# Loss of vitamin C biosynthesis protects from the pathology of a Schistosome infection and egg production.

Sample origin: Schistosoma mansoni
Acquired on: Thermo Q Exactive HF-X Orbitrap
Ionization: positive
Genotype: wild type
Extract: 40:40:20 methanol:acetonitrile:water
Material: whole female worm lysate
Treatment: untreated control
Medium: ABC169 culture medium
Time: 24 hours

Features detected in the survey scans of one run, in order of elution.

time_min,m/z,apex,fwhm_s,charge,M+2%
12.56,235.056,2.5e5,17,-,-
12.56,355.085,2.1e5,19,-,-
12.56,146.980,1.4e5,18,-,-
12.56,105.042,1.3e5,56,-,-
12.56,195.122,1.3e5,13,-,-
12.56,173.222,1.1e5,21,-,-
12.58,219.082,4.8e5,21,-,-
12.58,999.431,1.6e5,16,-,-
12.60,386.205,1.4e6,22,-,-
12.60,104.107,8.5e5,5,-,-
12.60,175.113,5.9e5,23,-,-
12.60,239.105,3.7e5,8,-,-
12.60,174.510,1.6e5,25,-,-
12.60,414.320,1.4e5,16,-,-
12.60,310.200,1.4e5,24,-,-
12.60,166.051,9.8e4,9,-,-
12.62,175.075,1.2e6,16,-,-
12.62,175.127,4.8e5,14,-,-
12.62,175.110,4.7e5,5,-,-
12.62,175.138,3.6e5,15,-,-
12.62,175.107,3.1e5,9,-,-
12.62,299.977,8.4e4,8,-,-
12.62,590.424,8.3e4,51,-,-
12.62,370.294,7.0e4,14,-,-
12.64,175.133,3.6e5,28,-,-
12.64,223.063,2.8e5,38,-,-
12.64,175.128,2.5e5,25,-,-
12.64,114.102,1.6e5,25,-,-
12.64,143.039,1.4e5,11,-,-
12.66,114.055,1.7e5,29,-,-
12.66,199.180,1.4e5,113,-,-
12.66,817.986,1.3e5,10,-,-
12.66,131.129,9.5e4,7,-,-
12.68,213.074,3.4e5,23,-,-
12.68,208.169,1.4e5,93,-,-
12.68,509.021,1.1e5,8,-,-
12.68,157.108,1.0e5,6,-,-
12.68,915.125,8.1e4,6,-,-
12.70,175.076,9.2e5,17,-,-
12.70,175.103,2.4e5,23,-,-
